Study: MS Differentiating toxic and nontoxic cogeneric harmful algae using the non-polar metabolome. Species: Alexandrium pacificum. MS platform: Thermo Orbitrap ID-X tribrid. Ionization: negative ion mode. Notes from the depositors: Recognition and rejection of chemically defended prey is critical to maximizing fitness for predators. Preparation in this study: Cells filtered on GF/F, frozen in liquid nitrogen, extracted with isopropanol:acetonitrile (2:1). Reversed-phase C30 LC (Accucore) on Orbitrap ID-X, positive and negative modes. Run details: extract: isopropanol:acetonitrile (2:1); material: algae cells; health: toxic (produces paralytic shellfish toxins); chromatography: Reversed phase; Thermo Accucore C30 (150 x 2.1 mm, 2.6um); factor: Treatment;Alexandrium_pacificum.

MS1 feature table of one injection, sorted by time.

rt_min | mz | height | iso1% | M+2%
5.11 | 770.487 | 1.7e5 | - | -
5.11 | 685.505 | 1.5e5 | - | -
5.11 | 341.145 | 1.4e5 | - | -
5.12 | 639.484 | 7.9e5 | 38 | 9
5.12 | 1173.292 | 4.8e5 | 94 | 66
5.12 | 703.599 | 2.6e5 | 42 | -
5.12 | 1005.635 | 1.8e5 | - | -
5.12 | 845.611 | 1.6e5 | - | -
5.12 | 981.524 | 1.3e5 | 84 | -
5.13 | 789.625 | 4.1e5 | 58 | -
5.14 | 345.104 | 2.6e5 | - | -
5.15 | 729.512 | 8.3e5 | 49 | -
5.15 | 779.652 | 6.8e5 | 46 | 12
5.15 | 844.607 | 3.1e5 | - | -
5.15 | 728.516 | 2.2e5 | - | -
5.15 | 797.605 | 2.1e5 | 42 | -
5.16 | 728.475 | 3.7e5 | 51 | -
5.17 | 774.465 | 4.0e5 | 49 | 15
5.17 | 1080.698 | 2.8e5 | 61 | -
5.17 | 720.659 | 2.6e5 | - | -
5.17 | 811.552 | 1.7e5 | 54 | -
5.17 | 759.551 | 1.6e5 | - | -
5.19 | 653.480 | 6.6e5 | 40 | -
5.19 | 1067.627 | 3.0e5 | 62 | 33
5.19 | 687.507 | 2.3e5 | - | -
5.19 | 652.484 | 1.6e5 | - | -
5.19 | 721.468 | 1.4e5 | 41 | -
5.20 | 1227.670 | 5.2e5 | 76 | 30
5.20 | 505.011 | 1.5e5 | - | -
5.21 | 627.465 | 4.9e5 | 39 | -
5.21 | 749.534 | 4.2e5 | 41 | -
5.21 | 853.554 | 2.4e5 | 76 | 68
5.21 | 831.572 | 2.0e5 | 53 | -
5.22 | 686.503 | 5.4e5 | - | -
5.22 | 753.555 | 3.3e5 | 50 | 44
5.22 | 695.503 | 2.8e5 | 49 | -
5.22 | 1436.166 | 2.4e5 | 112 | 49
5.22 | 649.513 | 2.0e5 | 56 | -
5.22 | 584.525 | 4.1e5 | 40 | -
5.22 | 705.640 | 2.8e5 | 49 | -
5.22 | 800.553 | 1.3e5 | - | -
5.22 | 705.579 | 1.3e5 | - | -
5.23 | 731.594 | 2.8e5 | 63 | -
5.23 | 844.571 | 2.5e5 | 69 | -
5.23 | 509.495 | 2.0e5 | 47 | 93
5.23 | 537.490 | 1.9e5 | 45 | -
5.23 | 873.625 | 1.5e5 | - | -
5.23 | 787.610 | 1.3e5 | - | -
5.24 | 1253.974 | 7.0e5 | 96 | 46
5.24 | 1066.655 | 4.8e5 | 68 | 23
5.24 | 741.579 | 4.7e5 | 52 | -
5.24 | 1279.973 | 4.6e5 | 68 | 30
5.24 | 571.497 | 3.6e5 | 32 | 29
5.24 | 983.539 | 2.8e5 | 73 | -
5.24 | 507.479 | 2.5e5 | 33 | -
5.24 | 994.650 | 2.4e5 | 38 | -
5.24 | 1252.977 | 2.3e5 | - | -
5.24 | 791.641 | 2.1e5 | - | -
5.24 | 523.511 | 2.1e5 | - | -
5.24 | 638.536 | 2.0e5 | - | -
5.24 | 1014.509 | 1.9e5 | - | -
5.24 | 699.568 | 1.4e5 | - | -
5.25 | 625.460 | 4.3e5 | - | -
5.25 | 667.515 | 3.0e5 | - | -
5.25 | 653.500 | 3.0e5 | 49 | -
5.25 | 1225.981 | 3.0e5 | 84 | -
5.25 | 248.961 | 1.7e5 | - | -
5.25 | 819.615 | 1.4e5 | - | -
5.25 | 773.557 | 1.3e5 | - | -
5.26 | 855.636 | 4.0e5 | 54 | 25
5.26 | 622.541 | 3.7e5 | 50 | -
5.26 | 255.233 | 2.4e5 | - | -
5.26 | 706.563 | 2.2e5 | 48 | -
5.26 | 580.494 | 1.8e5 | - | -
5.27 | 727.603 | 2.5e5 | 48 | -
5.27 | 792.644 | 1.4e5 | - | -
5.28 | 747.484 | 6.4e5 | 46 | -
5.28 | 858.548 | 4.6e5 | 46 | -
5.28 | 1627.113 | 2.5e5 | 69 | -
5.28 | 767.595 | 2.4e5 | 53 | -
5.28 | 563.504 | 2.2e5 | - | -
5.28 | 1490.059 | 2.0e5 | 117 | 86
5.28 | 685.537 | 1.9e5 | - | -
5.28 | 691.660 | 1.7e5 | - | -
5.28 | 923.642 | 1.7e5 | 75 | -
5.28 | 746.488 | 1.6e5 | - | -
5.28 | 1466.973 | 1.5e5 | - | -
5.29 | 1577.079 | 7.4e5 | 130 | 96
5.29 | 628.552 | 3.2e5 | - | -
5.29 | 764.581 | 1.9e5 | - | -
5.29 | 1626.110 | 1.4e5 | - | -
5.30 | 1699.093 | 3.7e5 | 128 | 87
5.30 | 951.514 | 3.4e5 | 74 | -
5.30 | 1543.025 | 2.9e5 | - | -
5.30 | 946.501 | 2.2e5 | - | -
5.30 | 997.519 | 1.7e5 | - | -
5.31 | 943.501 | 5.0e5 | 82 | 45
5.31 | 1570.037 | 4.4e5 | 125 | -
5.31 | 1132.826 | 3.2e5 | 65 | 17
5.31 | 173.435 | 2.9e5 | - | -
5.31 | 1838.068 | 1.8e5 | - | -
5.32 | 1725.109 | 8.6e5 | 112 | 71
5.32 | 1634.160 | 1.4e5 | - | -
5.32 | 679.515 | 1.4e5 | - | -
5.33 | 801.565 | 3.9e5 | 54 | -
5.33 | 1067.507 | 2.1e5 | 94 | -
5.33 | 998.516 | 1.4e5 | 73 | -
5.33 | 705.512 | 7.8e5 | 48 | -
5.33 | 884.564 | 6.5e5 | 57 | 19
5.33 | 1069.666 | 3.0e5 | 74 | 23
5.33 | 664.309 | 2.8e5 | - | -
5.33 | 704.515 | 2.1e5 | - | -
5.33 | 1696.084 | 1.4e5 | 145 | -
5.34 | 722.503 | 2.3e5 | 40 | -
5.34 | 1517.059 | 2.2e5 | 88 | 49
5.34 | 844.607 | 1.8e5 | - | -
5.34 | 629.555 | 1.3e5 | - | -
5.35 | 1479.042 | 3.6e5 | 102 | 61
5.35 | 662.536 | 1.4e5 | - | -
5.36 | 691.661 | 2.9e5 | 52 | -
5.36 | 598.497 | 2.1e5 | 51 | -
5.36 | 676.513 | 2.0e5 | - | -
5.36 | 684.487 | 1.9e5 | - | -
5.36 | 831.559 | 1.9e5 | 66 | -
5.36 | 614.517 | 1.7e5 | - | -
5.36 | 805.729 | 1.5e5 | 63 | -
5.36 | 779.652 | 1.3e5 | 54 | -
5.37 | 787.552 | 5.5e5 | 54 | 15
5.37 | 1354.005 | 3.7e5 | 122 | 63
5.37 | 789.625 | 2.6e5 | 44 | -
5.37 | 879.636 | 2.1e5 | 44 | -
5.37 | 787.610 | 1.9e5 | - | -
5.37 | 1380.004 | 1.9e5 | 134 | -
5.37 | 759.614 | 1.4e5 | - | -
5.37 | 1211.018 | 1.4e5 | 66 | -
5.37 | 440.998 | 1.4e5 | - | -
5.37 | 817.599 | 1.3e5 | - | -
5.38 | 905.652 | 8.1e5 | 68 | 31
5.38 | 900.658 | 7.2e5 | 62 | 19
5.38 | 797.499 | 6.7e5 | 63 | -
5.38 | 775.558 | 4.9e5 | 53 | -
5.38 | 667.515 | 4.6e5 | 42 | -
5.38 | 560.481 | 2.4e5 | - | -
5.38 | 796.503 | 1.8e5 | - | -
5.38 | 845.630 | 1.7e5 | 58 | -
5.38 | 819.615 | 1.6e5 | 62 | -
5.38 | 1031.650 | 1.4e5 | - | -
5.39 | 580.530 | 2.2e5 | - | -
5.39 | 694.524 | 2.0e5 | 58 | -
5.39 | 173.436 | 1.8e5 | - | -
5.39 | 638.497 | 1.4e5 | - | -
5.40 | 1121.934 | 4.8e5 | 98 | 32
5.40 | 527.433 | 1.8e5 | - | -
5.40 | 616.507 | 1.4e5 | - | -
5.41 | 799.482 | 4.9e5 | 54 | -
5.41 | 255.233 | 4.7e5 | - | -
5.41 | 991.505 | 3.5e5 | 67 | 27
5.41 | 507.443 | 3.4e5 | 27 | -
5.41 | 691.515 | 3.2e5 | 60 | -
5.41 | 693.531 | 2.2e5 | 60 | 53
5.42 | 779.725 | 6.1e5 | 58 | -
5.42 | 1037.511 | 3.3e5 | 84 | 32
5.42 | 959.495 | 1.6e5 | 67 | -
5.42 | 765.589 | 1.6e5 | - | -
5.42 | 837.610 | 1.3e5 | - | -
5.43 | 869.561 | 4.4e5 | 46 | -
5.43 | 947.678 | 3.7e5 | - | -
5.43 | 170.833 | 2.5e5 | - | -
5.43 | 791.545 | 2.4e5 | 67 | 43
5.43 | 453.395 | 2.4e5 | - | -
5.43 | 897.662 | 2.3e5 | 81 | -
5.43 | 168.836 | 2.1e5 | - | -
5.43 | 691.500 | 1.7e5 | - | -
5.43 | 797.630 | 1.6e5 | 63 | -
5.43 | 580.531 | 1.4e5 | - | -
5.43 | 1059.494 | 1.3e5 | 64 | -
5.44 | 1352.028 | 6.2e5 | 109 | 60
5.44 | 1007.865 | 4.1e5 | 69 | 27
5.44 | 743.583 | 2.4e5 | 54 | -
5.44 | 811.594 | 2.1e5 | 37 | -
5.44 | 594.510 | 1.8e5 | - | -
5.44 | 619.603 | 1.4e5 | 46 | -
5.44 | 1059.715 | 1.4e5 | - | -
5.44 | 1147.949 | 1.4e5 | 84 | -
5.45 | 691.599 | 7.7e5 | 49 | 17
5.45 | 1636.046 | 6.2e5 | 100 | 76
5.45 | 1019.663 | 1.8e5 | 79 | -
5.45 | 509.459 | 1.8e5 | - | -
5.45 | 367.358 | 4.4e5 | - | -
5.45 | 858.595 | 3.2e5 | 58 | -
5.45 | 948.681 | 2.3e5 | 40 | -
5.45 | 1163.381 | 2.3e5 | - | -
5.45 | 913.534 | 1.7e5 | - | -
5.45 | 1305.899 | 1.7e5 | 82 | 60
5.45 | 709.573 | 1.4e5 | - | -
5.45 | 1407.024 | 1.4e5 | - | -
5.45 | 992.692 | 1.3e5 | - | -
5.46 | 1289.905 | 7.5e5 | 90 | 42
5.46 | 1378.044 | 5.4e5 | 104 | 44
5.46 | 467.284 | 5.0e5 | 20 | -
5.46 | 985.545 | 3.9e5 | 33 | -
5.46 | 735.589 | 3.3e5 | 57 | -
5.46 | 953.549 | 2.4e5 | - | -
5.46 | 1380.021 | 2.1e5 | 95 | 59
5.46 | 368.361 | 2.1e5 | - | -
5.46 | 1041.581 | 2.1e5 | 97 | -
5.46 | 733.672 | 1.8e5 | - | -
5.46 | 1634.068 | 1.5e5 | 140 | -
5.46 | 172.830 | 1.3e5 | - | -
5.47 | 1033.881 | 4.5e5 | 75 | 29
5.47 | 577.520 | 3.0e5 | 47 | -
5.47 | 537.526 | 1.9e5 | - | -
5.47 | 844.571 | 1.5e5 | - | -
5.47 | 593.082 | 1.4e5 | - | -
5.48 | 717.615 | 7.3e5 | 44 | 14
5.48 | 995.663 | 2.3e5 | 88 | -
5.48 | 887.626 | 1.8e5 | - | -
5.48 | 767.583 | 1.4e5 | - | -
5.49 | 825.498 | 4.9e5 | 51 | 24
5.49 | 761.605 | 2.8e5 | 53 | -
5.49 | 1273.874 | 2.7e5 | 122 | 62
5.49 | 159.975 | 2.3e5 | - | -
5.49 | 1504.091 | 2.1e5 | 100 | 66
5.49 | 1313.794 | 1.6e5 | 86 | 53
5.49 | 734.675 | 1.4e5 | - | -
5.50 | 827.539 | 7.3e5 | 58 | 29
5.50 | 521.495 | 2.1e5 | - | -
5.50 | 1406.038 | 1.8e5 | 101 | 44
5.50 | 954.514 | 1.7e5 | - | -
5.50 | 1618.036 | 1.6e5 | 103 | 101
5.50 | 689.645 | 1.6e5 | 69 | -
5.50 | 1009.699 | 1.4e5 | 78 | -
5.51 | 707.656 | 4.5e5 | 56 | -
5.51 | 880.579 | 3.0e5 | - | -
5.51 | 823.515 | 2.7e5 | 37 | -
5.52 | 248.961 | 2.8e5 | - | -
5.52 | 821.630 | 1.3e5 | 61 | -
5.53 | 951.545 | 2.9e5 | - | -
5.53 | 858.548 | 1.7e5 | 49 | -
5.54 | 299.099 | 4.0e5 | - | -
5.54 | 952.548 | 3.7e5 | - | -
5.55 | 885.567 | 4.4e5 | - | -
5.55 | 808.541 | 1.7e5 | 51 | -
5.57 | 694.563 | 6.9e5 | 39 | 14
5.57 | 884.564 | 8.6e5 | - | -
5.57 | 355.019 | 1.7e5 | - | -
5.58 | 691.500 | 8.0e5 | 42 | 8
5.58 | 697.468 | 5.2e5 | 44 | -
5.58 | 719.594 | 4.8e5 | 52 | 14
5.58 | 799.582 | 3.7e5 | 48 | 19
5.59 | 789.565 | 8.6e5 | 39 | 13
5.59 | 585.473 | 4.4e5 | 26 | -
5.59 | 645.495 | 3.1e5 | 41 | -
5.59 | 745.599 | 2.8e5 | 67 | -
5.59 | 757.563 | 2.8e5 | 47 | -
5.59 | 1152.945 | 2.5e5 | - | -
5.59 | 248.961 | 2.0e5 | - | -
5.59 | 957.683 | 1.8e5 | 71 | -
5.59 | 823.610 | 1.4e5 | 78 | -
5.60 | 745.610 | 5.3e5 | 48 | -
5.60 | 787.594 | 4.2e5 | 48 | -
5.60 | 1179.941 | 3.8e5 | 66 | 29
5.60 | 815.641 | 1.9e5 | 52 | -
5.60 | 672.534 | 1.8e5 | - | -
5.60 | 759.578 | 1.6e5 | 77 | -
5.60 | 677.573 | 1.6e5 | 50 | -
5.60 | 981.524 | 1.3e5 | - | -
5.61 | 665.500 | 1.4e5 | - | -
5.63 | 942.661 | 3.5e5 | 66 | 33
5.63 | 805.620 | 3.4e5 | 65 | -
5.63 | 674.503 | 2.5e5 | 41 | -
5.64 | 1860.380 | 3.6e5 | 148 | 86
5.64 | 1179.958 | 3.1e5 | 97 | 45
5.64 | 997.693 | 2.8e5 | 75 | -
5.64 | 610.541 | 1.9e5 | 48 | -
5.64 | 591.535 | 1.9e5 | 52 | -
5.64 | 1205.957 | 1.5e5 | 83 | -
5.65 | 881.652 | 3.8e5 | 64 | 24
5.65 | 535.474 | 3.3e5 | 43 | -
5.65 | 998.551 | 2.1e5 | 61 | -
5.65 | 1015.976 | 1.5e5 | 85 | -
5.66 | 1121.695 | 6.5e5 | 83 | 31
5.66 | 611.489 | 6.5e5 | 38 | -
5.66 | 1205.974 | 3.6e5 | 87 | 27
5.66 | 551.506 | 1.9e5 | - | -
5.66 | 991.688 | 1.7e5 | - | -
5.67 | 733.610 | 2.4e5 | 60 | -
5.67 | 871.646 | 1.6e5 | 60 | -
5.68 | 745.578 | 5.1e5 | 53 | 13
5.68 | 987.490 | 2.5e5 | 66 | -
5.68 | 750.550 | 2.3e5 | - | -
5.68 | 1231.974 | 1.7e5 | 98 | -
5.68 | 841.657 | 1.7e5 | 57 | -
5.68 | 777.698 | 1.5e5 | - | -
5.69 | 1022.683 | 4.5e5 | - | -
5.69 | 759.626 | 3.8e5 | 55 | -
5.69 | 691.599 | 3.6e5 | 47 | -
5.69 | 735.687 | 3.2e5 | 44 | -
5.69 | 691.552 | 3.0e5 | 45 | -
5.69 | 891.657 | 1.8e5 | 64 | -
5.69 | 715.646 | 1.6e5 | - | -
5.69 | 1006.003 | 8.8e5 | 61 | 25
5.69 | 751.584 | 7.5e5 | 46 | 11
5.69 | 705.677 | 4.9e5 | 38 | -
5.69 | 703.661 | 4.5e5 | 52 | -
5.69 | 737.536 | 3.9e5 | 37 | -
5.69 | 847.646 | 3.3e5 | 53 | -
5.69 | 691.661 | 2.8e5 | 63 | -
5.69 | 721.672 | 2.5e5 | 49 | -
5.69 | 747.687 | 2.1e5 | 63 | -
5.69 | 1088.664 | 2.1e5 | - | -
5.69 | 787.621 | 2.0e5 | 51 | -
5.69 | 542.492 | 1.9e5 | - | -
5.69 | 736.574 | 1.3e5 | - | -
5.70 | 515.472 | 7.5e5 | 35 | 39
5.70 | 708.579 | 3.9e5 | 54 | -
5.70 | 807.578 | 3.9e5 | 71 | -
5.70 | 593.487 | 3.8e5 | 32 | -
5.70 | 565.405 | 3.3e5 | 35 | -
5.70 | 595.542 | 2.6e5 | 61 | -
5.70 | 781.543 | 2.4e5 | 68 | -
5.70 | 727.508 | 2.4e5 | 50 | -
5.70 | 547.399 | 1.8e5 | - | -
5.70 | 687.520 | 1.8e5 | - | -
5.70 | 1032.018 | 1.7e5 | - | -
5.70 | 631.603 | 1.4e5 | - | -
5.70 | 898.580 | 1.3e5 | - | -
5.71 | 1247.310 | 4.2e5 | 112 | 105
5.71 | 639.477 | 3.3e5 | 52 | -
5.71 | 591.404 | 2.7e5 | 42 | -
5.71 | 677.492 | 1.7e5 | - | -
5.71 | 741.555 | 1.6e5 | - | -
5.71 | 1135.735 | 1.6e5 | 60 | -
5.71 | 869.628 | 1.5e5 | 60 | -
5.71 | 590.408 | 1.4e5 | - | -
5.71 | 849.577 | 1.4e5 | 52 | -
5.72 | 731.528 | 5.7e5 | 46 | -
5.72 | 767.571 | 5.6e5 | 45 | 41
5.72 | 845.588 | 4.0e5 | 51 | -
5.72 | 705.512 | 2.9e5 | 55 | -
5.72 | 717.615 | 1.7e5 | 44 | -
5.72 | 564.408 | 1.7e5 | - | -
5.72 | 794.591 | 1.4e5 | - | -
5.73 | 730.531 | 1.5e5 | - | -
5.73 | 1490.058 | 1.4e5 | 121 | 69
5.74 | 1672.914 | 2.5e5 | 76 | 70
5.74 | 723.484 | 2.2e5 | - | -
5.74 | 1626.063 | 1.9e5 | 131 | 89
5.74 | 1716.144 | 1.8e5 | 125 | 87
5.75 | 891.578 | 5.2e5 | 48 | -
5.75 | 1833.052 | 2.5e5 | 78 | 47
5.75 | 1572.162 | 1.6e5 | 117 | 68
5.76 | 691.501 | 2.1e5 | 50 | -
5.76 | 799.515 | 1.8e5 | 48 | 29
5.77 | 848.348 | 7.4e5 | 45 | -
5.77 | 1119.515 | 1.9e5 | 94 | 24
5.77 | 773.500 | 1.5e5 | - | -
5.77 | 747.614 | 1.3e5 | - | -
5.78 | 973.512 | 6.2e5 | 66 | 37
5.78 | 1000.529 | 1.4e5 | 72 | -
5.79 | 628.552 | 1.3e5 | 51 | -
5.80 | 757.543 | 1.8e5 | - | -
5.80 | 1670.137 | 1.3e5 | 164 | -
5.80 | 724.519 | 6.2e5 | 46 | -
5.80 | 778.561 | 2.5e5 | 53 | -
5.80 | 893.673 | 1.4e5 | - | -
5.81 | 678.529 | 5.6e5 | 42 | 12
5.81 | 799.582 | 3.0e5 | - | -
5.81 | 1549.083 | 1.6e5 | 148 | 81
5.82 | 988.709 | 3.7e5 | 69 | 34
5.82 | 715.533 | 1.6e5 | 39 | -
5.83 | 804.576 | 7.7e5 | 46 | -
5.83 | 600.512 | 3.3e5 | 35 | 31
5.84 | 749.605 | 6.7e5 | 52 | 13
5.84 | 749.499 | 5.4e5 | 50 | -
5.84 | 789.565 | 2.9e5 | 42 | -
5.84 | 800.585 | 1.7e5 | - | -
5.84 | 748.503 | 1.6e5 | - | -
5.85 | 775.621 | 5.0e5 | 59 | 19
5.85 | 750.550 | 1.8e5 | 61 | -
5.85 | 796.540 | 1.7e5 | 49 | -
5.86 | 967.508 | 2.4e5 | 79 | -
5.86 | 821.630 | 1.6e5 | - | -
5.86 | 212.911 | 1.6e5 | - | -
5.86 | 1284.004 | 1.3e5 | 64 | -
5.87 | 1258.006 | 5.1e5 | 73 | 41
5.87 | 1663.876 | 3.3e5 | 48 | -
5.87 | 551.517 | 3.0e5 | 42 | -
5.87 | 1576.047 | 2.0e5 | 113 | 58
5.87 | 1662.873 | 1.8e5 | - | -
5.87 | 213.015 | 1.4e5 | - | -
5.88 | 637.505 | 3.9e5 | 43 | -
5.88 | 672.534 | 3.0e5 | 49 | 35
5.88 | 997.678 | 2.5e5 | - | -
5.88 | 825.604 | 1.7e5 | - | -
5.89 | 627.476 | 2.1e5 | 35 | 42
5.90 | 777.600 | 5.7e5 | 55 | -
5.90 | 1123.710 | 4.4e5 | 61 | 27
5.90 | 907.667 | 2.2e5 | 52 | -
5.90 | 977.710 | 1.3e5 | - | -
